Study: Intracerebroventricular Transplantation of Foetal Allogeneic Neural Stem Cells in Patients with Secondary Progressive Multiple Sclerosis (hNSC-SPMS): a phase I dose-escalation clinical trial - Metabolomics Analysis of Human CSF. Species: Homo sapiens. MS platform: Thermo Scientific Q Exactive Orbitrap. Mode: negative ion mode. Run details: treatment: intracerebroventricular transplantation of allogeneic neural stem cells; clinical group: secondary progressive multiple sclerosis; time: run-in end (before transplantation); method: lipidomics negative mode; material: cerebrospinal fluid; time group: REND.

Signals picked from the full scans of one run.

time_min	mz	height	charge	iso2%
3.24	929.1336	1.4e4	1	106
3.25	284.0308	1.2e4	-	-
3.25	207.0876	9.4e3	-	-
3.26	243.9531	2.6e4	-	-
3.27	351.0167	1.3e4	-	-
3.27	361.0126	1.1e4	-	-
3.27	272.1507	1.4e4	-	-
3.27	196.1087	1.2e4	-	-
3.27	125.0708	1.2e4	-	-
3.27	231.0903	1.1e4	-	-
3.27	255.1718	8.9e3	-	-
3.27	208.0975	8.5e3	-	-
3.28	284.1703	1.3e4	-	-
3.28	213.1242	1.3e4	-	-
3.28	210.0664	1.0e4	-	-
3.28	583.1027	9.2e3	-	-
3.29	339.3271	9.6e4	1	-
3.29	267.1355	1.2e4	-	-
3.29	372.9673	1.2e4	-	-
3.29	231.1432	1.0e4	-	-
3.30	729.1790	8.8e4	1	50
3.30	344.0389	3.0e4	-	-
3.30	248.1407	2.6e4	-	-
3.30	453.3952	1.9e4	-	-
3.30	279.1719	1.6e4	-	-
3.30	198.1243	1.1e4	-	-
3.30	194.1181	1.1e4	-	-
3.30	239.2016	8.7e3	-	-
3.31	150.0550	1.3e4	-	-
3.31	767.2060	1.0e4	-	-
3.31	195.0771	1.0e4	-	-
3.31	337.0011	1.0e4	-	-
3.31	126.0548	9.5e3	-	-
3.31	317.0038	1.2e4	-	-
3.31	563.1301	1.2e4	-	-
3.31	152.0819	1.1e4	-	-
3.31	142.0863	9.8e3	-	-
3.31	225.1857	9.6e3	-	-
3.32	283.0290	6.4e4	-	-
3.32	269.0133	4.6e4	-	-
